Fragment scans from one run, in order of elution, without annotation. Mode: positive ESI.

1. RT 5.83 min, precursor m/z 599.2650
m/z: 311.126; Int: 1000
m/z: 142.939; Int: 151
m/z: 312.130; Int: 130
m/z: 313.126; Int: 109
m/z: 599.264; Int: 55

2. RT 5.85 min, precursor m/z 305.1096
m/z: 136.921; Int: 1000
m/z: 154.933; Int: 249
m/z: 172.941; Int: 110
m/z: 138.917; Int: 47
m/z: 190.954; Int: 34
m/z: 123.082; Int: 30
m/z: 243.162; Int: 26

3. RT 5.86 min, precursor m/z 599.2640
m/z: 311.126; Int: 1000
m/z: 142.937; Int: 181
m/z: 312.129; Int: 160
m/z: 313.125; Int: 87
m/z: 599.263; Int: 59

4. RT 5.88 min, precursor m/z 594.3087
m/z: 311.126; Int: 1000
m/z: 142.937; Int: 173
m/z: 312.129; Int: 129
m/z: 544.324; Int: 42
m/z: 313.126; Int: 40
m/z: 256.874; Int: 31
m/z: 544.823; Int: 21

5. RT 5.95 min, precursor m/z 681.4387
m/z: 415.281; Int: 1000
m/z: 416.285; Int: 269
m/z: 413.268; Int: 106
m/z: 433.295; Int: 58
m/z: 417.288; Int: 46
m/z: 632.880; Int: 36
m/z: 358.279; Int: 31
m/z: 632.376; Int: 30
m/z: 311.124; Int: 30
m/z: 414.278; Int: 28

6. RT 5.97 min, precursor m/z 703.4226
m/z: 311.126; Int: 1000
m/z: 312.131; Int: 168
m/z: 133.085; Int: 101
m/z: 447.038; Int: 93
m/z: 313.122; Int: 61
m/z: 654.380; Int: 58
m/z: 415.279; Int: 48
m/z: 644.009; Int: 45
m/z: 661.221; Int: 45
m/z: 465.053; Int: 40

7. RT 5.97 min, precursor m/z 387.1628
m/z: 136.921; Int: 1000
m/z: 154.932; Int: 368
m/z: 305.109; Int: 224
m/z: 323.122; Int: 210
m/z: 341.129; Int: 175
m/z: 172.943; Int: 121
m/z: 306.112; Int: 66
m/z: 138.921; Int: 48
m/z: 192.879; Int: 48
m/z: 342.138; Int: 35

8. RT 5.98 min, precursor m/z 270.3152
m/z: 270.316; Int: 1000
m/z: 186.221; Int: 278
m/z: 187.225; Int: 62
m/z: 102.127; Int: 30
m/z: 184.206; Int: 21

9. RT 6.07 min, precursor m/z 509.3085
m/z: 509.311; Int: 1000
m/z: 121.064; Int: 123
m/z: 311.125; Int: 123
m/z: 256.072; Int: 119
m/z: 165.089; Int: 76
m/z: 507.197; Int: 75
m/z: 89.058; Int: 54
m/z: 315.176; Int: 46
m/z: 507.288; Int: 41
m/z: 142.939; Int: 40

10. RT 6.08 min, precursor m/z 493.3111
m/z: 493.312; Int: 1000
m/z: 184.072; Int: 111
m/z: 311.118; Int: 30

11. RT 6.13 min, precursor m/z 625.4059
m/z: 622.042; Int: 1000
m/z: 625.406; Int: 623
m/z: 623.045; Int: 242
m/z: 540.019; Int: 125
m/z: 478.000; Int: 58
m/z: 558.031; Int: 49
m/z: 393.979; Int: 29
m/z: 476.005; Int: 27
m/z: 455.999; Int: 24
m/z: 541.020; Int: 24

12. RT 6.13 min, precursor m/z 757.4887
m/z: 757.487; Int: 1000
m/z: 133.089; Int: 7

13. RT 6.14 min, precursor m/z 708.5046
m/z: 133.088; Int: 1000
m/z: 89.061; Int: 423
m/z: 177.116; Int: 419
m/z: 175.100; Int: 156
m/z: 87.046; Int: 125
m/z: 221.143; Int: 117
m/z: 131.073; Int: 115
m/z: 566.349; Int: 103
m/z: 708.504; Int: 94
m/z: 625.409; Int: 77

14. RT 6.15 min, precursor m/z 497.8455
m/z: 133.093; Int: 1000
m/z: 89.064; Int: 780
m/z: 437.260; Int: 554
m/z: 481.289; Int: 478
m/z: 177.122; Int: 439
m/z: 147.088; Int: 433
m/z: 393.231; Int: 420
m/z: 495.284; Int: 388
m/z: 349.203; Int: 322
m/z: 305.174; Int: 262

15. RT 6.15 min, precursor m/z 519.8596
m/z: 133.093; Int: 1000
m/z: 89.064; Int: 780
m/z: 481.289; Int: 529
m/z: 177.121; Int: 502
m/z: 437.260; Int: 438
m/z: 147.088; Int: 362
m/z: 393.231; Int: 307
m/z: 349.203; Int: 301
m/z: 495.284; Int: 237
m/z: 191.116; Int: 212

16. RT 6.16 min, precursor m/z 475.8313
m/z: 133.093; Int: 1000
m/z: 89.064; Int: 858
m/z: 147.088; Int: 602
m/z: 437.260; Int: 528
m/z: 393.231; Int: 404
m/z: 191.117; Int: 401
m/z: 305.174; Int: 383
m/z: 349.201; Int: 354
m/z: 177.121; Int: 325
m/z: 451.256; Int: 284

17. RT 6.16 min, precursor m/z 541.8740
m/z: 133.093; Int: 1000
m/z: 89.064; Int: 634
m/z: 177.122; Int: 487
m/z: 525.318; Int: 413
m/z: 481.289; Int: 398
m/z: 393.232; Int: 291
m/z: 437.260; Int: 290
m/z: 147.088; Int: 289
m/z: 539.313; Int: 250
m/z: 144.084; Int: 225

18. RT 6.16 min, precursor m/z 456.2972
m/z: 456.294; Int: 1000
m/z: 89.064; Int: 274
m/z: 133.092; Int: 241
m/z: 147.088; Int: 237
m/z: 393.232; Int: 141
m/z: 305.175; Int: 135
m/z: 451.254; Int: 127
m/z: 437.261; Int: 104
m/z: 349.202; Int: 96
m/z: 191.116; Int: 95

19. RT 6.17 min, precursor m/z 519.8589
m/z: 133.092; Int: 1000
m/z: 89.064; Int: 726
m/z: 481.288; Int: 464
m/z: 177.121; Int: 445
m/z: 437.259; Int: 336
m/z: 147.088; Int: 312
m/z: 393.230; Int: 282
m/z: 495.283; Int: 250
m/z: 349.202; Int: 199
m/z: 144.084; Int: 192

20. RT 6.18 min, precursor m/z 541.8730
m/z: 133.092; Int: 1000
m/z: 89.064; Int: 801
m/z: 177.121; Int: 536
m/z: 525.316; Int: 418
m/z: 481.288; Int: 370
m/z: 144.084; Int: 318
m/z: 147.088; Int: 272
m/z: 437.259; Int: 268
m/z: 393.230; Int: 262
m/z: 539.310; Int: 239

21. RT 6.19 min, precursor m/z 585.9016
m/z: 133.092; Int: 1000
m/z: 89.064; Int: 645
m/z: 177.121; Int: 525
m/z: 525.315; Int: 361
m/z: 144.084; Int: 360
m/z: 569.345; Int: 358
m/z: 481.288; Int: 277
m/z: 166.098; Int: 259
m/z: 393.231; Int: 201
m/z: 437.259; Int: 198

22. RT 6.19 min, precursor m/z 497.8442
m/z: 133.092; Int: 1000
m/z: 89.064; Int: 823
m/z: 481.286; Int: 630
m/z: 437.261; Int: 603
m/z: 147.088; Int: 534
m/z: 177.121; Int: 449
m/z: 393.235; Int: 441
m/z: 349.201; Int: 351
m/z: 495.284; Int: 346
m/z: 144.084; Int: 269

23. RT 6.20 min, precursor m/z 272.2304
m/z: 90.058; Int: 1000
m/z: 95.088; Int: 230
m/z: 109.104; Int: 106
m/z: 81.073; Int: 88
m/z: 270.321; Int: 68
m/z: 71.089; Int: 64
m/z: 85.104; Int: 45
m/z: 183.179; Int: 30
m/z: 91.060; Int: 29
m/z: 165.170; Int: 28

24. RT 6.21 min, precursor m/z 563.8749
m/z: 294.213; Int: 1000
m/z: 295.216; Int: 153
m/z: 133.089; Int: 127
m/z: 89.062; Int: 82
m/z: 177.117; Int: 61
m/z: 525.306; Int: 58
m/z: 481.278; Int: 53
m/z: 166.095; Int: 40
m/z: 144.081; Int: 38
m/z: 221.144; Int: 25

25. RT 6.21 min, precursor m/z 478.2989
m/z: 478.297; Int: 1000
m/z: 437.247; Int: 143
m/z: 133.088; Int: 113
m/z: 475.288; Int: 73
m/z: 89.062; Int: 71
m/z: 261.139; Int: 64
m/z: 393.218; Int: 63
m/z: 147.084; Int: 61
m/z: 349.196; Int: 54
m/z: 407.218; Int: 46

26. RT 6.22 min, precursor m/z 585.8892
m/z: 316.196; Int: 1000
m/z: 317.199; Int: 135
m/z: 133.089; Int: 112
m/z: 177.116; Int: 66
m/z: 89.062; Int: 62
m/z: 525.304; Int: 52
m/z: 144.081; Int: 47
m/z: 569.331; Int: 44
m/z: 166.095; Int: 36
m/z: 481.275; Int: 30

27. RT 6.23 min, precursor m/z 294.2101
m/z: 294.210; Int: 1000
m/z: 112.039; Int: 289
m/z: 266.184; Int: 168
m/z: 284.196; Int: 168
m/z: 223.140; Int: 162
m/z: 267.185; Int: 126
m/z: 285.200; Int: 109
m/z: 260.167; Int: 73
m/z: 286.199; Int: 63
m/z: 224.145; Int: 57

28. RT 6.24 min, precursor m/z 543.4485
m/z: 272.227; Int: 1000
m/z: 90.056; Int: 944
m/z: 273.231; Int: 180
m/z: 183.178; Int: 141
m/z: 109.103; Int: 36
m/z: 91.059; Int: 35
m/z: 95.087; Int: 34
m/z: 254.217; Int: 20

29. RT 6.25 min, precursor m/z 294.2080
m/z: 294.206; Int: 1000
m/z: 112.038; Int: 328
m/z: 284.192; Int: 188
m/z: 267.187; Int: 162
m/z: 266.182; Int: 100
m/z: 223.140; Int: 88
m/z: 224.140; Int: 84
m/z: 242.156; Int: 63
m/z: 288.188; Int: 53
m/z: 285.201; Int: 52

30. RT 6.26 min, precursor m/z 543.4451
m/z: 90.056; Int: 1000
m/z: 272.226; Int: 930
m/z: 273.229; Int: 167
m/z: 183.177; Int: 133
m/z: 95.086; Int: 38
m/z: 91.059; Int: 36
m/z: 109.102; Int: 34
m/z: 85.102; Int: 21
m/z: 254.215; Int: 20

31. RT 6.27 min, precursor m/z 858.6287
m/z: 316.190; Int: 1000
m/z: 317.194; Int: 158
m/z: 758.486; Int: 45

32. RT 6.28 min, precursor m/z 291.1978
m/z: 266.180; Int: 1000
m/z: 284.192; Int: 937
m/z: 223.140; Int: 272
m/z: 241.149; Int: 259
m/z: 267.186; Int: 179
m/z: 259.159; Int: 163
m/z: 282.176; Int: 147
m/z: 112.036; Int: 140
m/z: 225.155; Int: 122
m/z: 285.196; Int: 120

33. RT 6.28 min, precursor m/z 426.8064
m/z: 310.171; Int: 1000
m/z: 266.182; Int: 994
m/z: 284.191; Int: 922
m/z: 328.183; Int: 744
m/z: 90.056; Int: 433
m/z: 302.203; Int: 342
m/z: 223.139; Int: 301
m/z: 267.187; Int: 224
m/z: 285.195; Int: 193
m/z: 311.174; Int: 131

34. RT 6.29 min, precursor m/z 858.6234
m/z: 316.189; Int: 1000
m/z: 317.191; Int: 144
m/z: 758.481; Int: 123
m/z: 757.475; Int: 49
m/z: 759.483; Int: 40

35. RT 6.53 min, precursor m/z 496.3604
m/z: 184.080; Int: 1000
m/z: 493.333; Int: 346
m/z: 104.110; Int: 265
m/z: 494.335; Int: 165
m/z: 133.091; Int: 163
m/z: 233.199; Int: 149
m/z: 451.249; Int: 105
m/z: 121.069; Int: 103
m/z: 496.356; Int: 101
m/z: 407.219; Int: 86

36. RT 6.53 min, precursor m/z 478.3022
m/z: 478.301; Int: 1000
m/z: 475.293; Int: 92
m/z: 121.069; Int: 91
m/z: 233.198; Int: 80
m/z: 133.090; Int: 68
m/z: 339.302; Int: 60
m/z: 475.796; Int: 60
m/z: 451.250; Int: 51
m/z: 407.220; Int: 50
m/z: 89.063; Int: 41

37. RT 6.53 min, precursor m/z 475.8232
m/z: 121.069; Int: 1000
m/z: 133.090; Int: 839
m/z: 233.199; Int: 662
m/z: 89.063; Int: 519
m/z: 407.220; Int: 430
m/z: 177.119; Int: 406
m/z: 451.249; Int: 389
m/z: 277.227; Int: 319
m/z: 165.098; Int: 310
m/z: 147.085; Int: 290

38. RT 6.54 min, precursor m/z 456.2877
m/z: 456.287; Int: 1000
m/z: 121.069; Int: 241
m/z: 453.279; Int: 211
m/z: 453.781; Int: 174
m/z: 133.090; Int: 148
m/z: 233.199; Int: 97
m/z: 89.063; Int: 96
m/z: 147.086; Int: 60
m/z: 165.097; Int: 52
m/z: 451.249; Int: 51

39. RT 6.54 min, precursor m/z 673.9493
m/z: 670.449; Int: 1000
m/z: 671.451; Int: 528
m/z: 133.090; Int: 58
m/z: 233.198; Int: 43
m/z: 89.063; Int: 39
m/z: 277.227; Int: 31
m/z: 177.118; Int: 29
m/z: 121.069; Int: 22
m/z: 144.082; Int: 21

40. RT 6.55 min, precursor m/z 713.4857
m/z: 713.486; Int: 1000
m/z: 133.093; Int: 6
m/z: 710.534; Int: 5

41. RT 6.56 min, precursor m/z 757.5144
m/z: 757.515; Int: 1000
m/z: 754.565; Int: 7
m/z: 133.093; Int: 6

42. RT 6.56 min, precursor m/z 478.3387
m/z: 121.071; Int: 1000
m/z: 89.064; Int: 467
m/z: 133.093; Int: 457
m/z: 233.203; Int: 334
m/z: 165.100; Int: 224
m/z: 147.088; Int: 209
m/z: 475.301; Int: 159
m/z: 177.122; Int: 151
m/z: 102.073; Int: 147
m/z: 93.075; Int: 143

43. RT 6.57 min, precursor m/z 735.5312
m/z: 277.232; Int: 1000
m/z: 133.093; Int: 884
m/z: 233.203; Int: 771
m/z: 89.064; Int: 417
m/z: 177.122; Int: 383
m/z: 165.100; Int: 251
m/z: 278.236; Int: 207
m/z: 147.088; Int: 207
m/z: 121.071; Int: 199
m/z: 234.207; Int: 143

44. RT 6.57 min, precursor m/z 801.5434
m/z: 801.544; Int: 1000
m/z: 133.093; Int: 9
m/z: 798.593; Int: 8
m/z: 277.232; Int: 6
m/z: 278.236; Int: 6

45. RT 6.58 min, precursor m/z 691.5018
m/z: 277.232; Int: 1000
m/z: 233.203; Int: 900
m/z: 133.093; Int: 825
m/z: 89.064; Int: 437
m/z: 177.122; Int: 336
m/z: 165.100; Int: 279
m/z: 121.071; Int: 261
m/z: 147.088; Int: 240
m/z: 278.235; Int: 218
m/z: 234.206; Int: 162

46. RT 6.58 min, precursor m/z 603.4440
m/z: 233.203; Int: 1000
m/z: 277.231; Int: 900
m/z: 133.093; Int: 679
m/z: 89.064; Int: 434
m/z: 121.071; Int: 381
m/z: 165.100; Int: 347
m/z: 147.088; Int: 268
m/z: 177.122; Int: 232
m/z: 278.235; Int: 191
m/z: 234.206; Int: 187

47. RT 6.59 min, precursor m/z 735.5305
m/z: 277.232; Int: 1000
m/z: 133.093; Int: 907
m/z: 233.203; Int: 816
m/z: 89.064; Int: 460
m/z: 177.122; Int: 384
m/z: 165.100; Int: 249
m/z: 147.088; Int: 214
m/z: 121.071; Int: 213
m/z: 278.235; Int: 212
m/z: 234.206; Int: 147

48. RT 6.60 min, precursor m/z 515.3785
m/z: 233.199; Int: 1000
m/z: 121.069; Int: 636
m/z: 277.227; Int: 625
m/z: 133.091; Int: 455
m/z: 165.097; Int: 418
m/z: 89.063; Int: 388
m/z: 147.086; Int: 299
m/z: 234.203; Int: 187
m/z: 278.230; Int: 133
m/z: 177.120; Int: 131

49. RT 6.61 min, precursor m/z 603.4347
m/z: 233.199; Int: 1000
m/z: 277.227; Int: 913
m/z: 133.091; Int: 688
m/z: 89.063; Int: 428
m/z: 121.069; Int: 373
m/z: 165.097; Int: 356
m/z: 147.086; Int: 283
m/z: 177.119; Int: 233
m/z: 278.231; Int: 193
m/z: 234.203; Int: 187

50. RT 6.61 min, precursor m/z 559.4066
m/z: 233.199; Int: 1000
m/z: 277.227; Int: 799
m/z: 133.091; Int: 574
m/z: 121.069; Int: 469
m/z: 89.063; Int: 418
m/z: 165.097; Int: 405
m/z: 147.086; Int: 299
m/z: 234.203; Int: 193
m/z: 177.120; Int: 182
m/z: 278.230; Int: 172

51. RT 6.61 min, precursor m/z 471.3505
m/z: 233.199; Int: 1000
m/z: 121.069; Int: 957
m/z: 165.097; Int: 564
m/z: 277.227; Int: 536
m/z: 89.063; Int: 405
m/z: 133.091; Int: 379
m/z: 147.086; Int: 347
m/z: 234.203; Int: 191
m/z: 209.125; Int: 124
m/z: 278.231; Int: 117

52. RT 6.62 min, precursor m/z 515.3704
m/z: 233.195; Int: 1000
m/z: 121.067; Int: 658
m/z: 277.223; Int: 631
m/z: 133.089; Int: 456
m/z: 165.095; Int: 424
m/z: 89.061; Int: 422
m/z: 147.084; Int: 309
m/z: 234.199; Int: 180
m/z: 278.226; Int: 136
m/z: 177.118; Int: 126

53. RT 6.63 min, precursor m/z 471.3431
m/z: 233.195; Int: 1000
m/z: 121.067; Int: 995
m/z: 165.094; Int: 578
m/z: 277.223; Int: 551
m/z: 89.062; Int: 428
m/z: 133.089; Int: 411
m/z: 147.084; Int: 353
m/z: 234.199; Int: 195
m/z: 209.122; Int: 146
m/z: 278.226; Int: 116

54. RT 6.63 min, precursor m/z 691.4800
m/z: 277.223; Int: 1000
m/z: 233.196; Int: 903
m/z: 133.089; Int: 857
m/z: 89.061; Int: 449
m/z: 177.116; Int: 323
m/z: 165.095; Int: 287
m/z: 121.067; Int: 247
m/z: 147.083; Int: 232
m/z: 278.226; Int: 217
m/z: 234.199; Int: 169

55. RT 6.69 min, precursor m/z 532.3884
m/z: 277.218; Int: 1000
m/z: 233.191; Int: 992
m/z: 133.087; Int: 805
m/z: 165.092; Int: 591
m/z: 121.065; Int: 539
m/z: 89.060; Int: 452
m/z: 403.235; Int: 419
m/z: 177.113; Int: 310
m/z: 147.081; Int: 275
m/z: 515.362; Int: 272

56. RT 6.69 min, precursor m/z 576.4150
m/z: 277.218; Int: 1000
m/z: 133.086; Int: 844
m/z: 233.191; Int: 836
m/z: 165.092; Int: 466
m/z: 89.060; Int: 440
m/z: 121.065; Int: 382
m/z: 177.113; Int: 346
m/z: 559.387; Int: 302
m/z: 447.262; Int: 239
m/z: 147.081; Int: 237

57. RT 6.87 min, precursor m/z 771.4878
m/z: 771.486; Int: 1000
m/z: 90.064; Int: 6

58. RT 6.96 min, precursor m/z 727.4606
m/z: 727.462; Int: 1000
m/z: 133.087; Int: 10

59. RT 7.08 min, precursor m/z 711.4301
m/z: 711.430; Int: 1000
m/z: 708.487; Int: 28

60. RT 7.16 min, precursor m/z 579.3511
m/z: 579.352; Int: 1000
m/z: 277.220; Int: 33
m/z: 233.191; Int: 16
m/z: 133.084; Int: 16
m/z: 199.095; Int: 16

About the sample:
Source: Homo sapiens
MS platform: maXis
Preparation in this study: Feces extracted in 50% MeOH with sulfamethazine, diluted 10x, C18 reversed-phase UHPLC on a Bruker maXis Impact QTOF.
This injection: treatment: with buffer; method: C18 RP-UHPLC, Bruker maXis Impact; clinical group: HIV infection with opioid and methamphetamine addiction; extract: 50% methanol; material: feces
Title: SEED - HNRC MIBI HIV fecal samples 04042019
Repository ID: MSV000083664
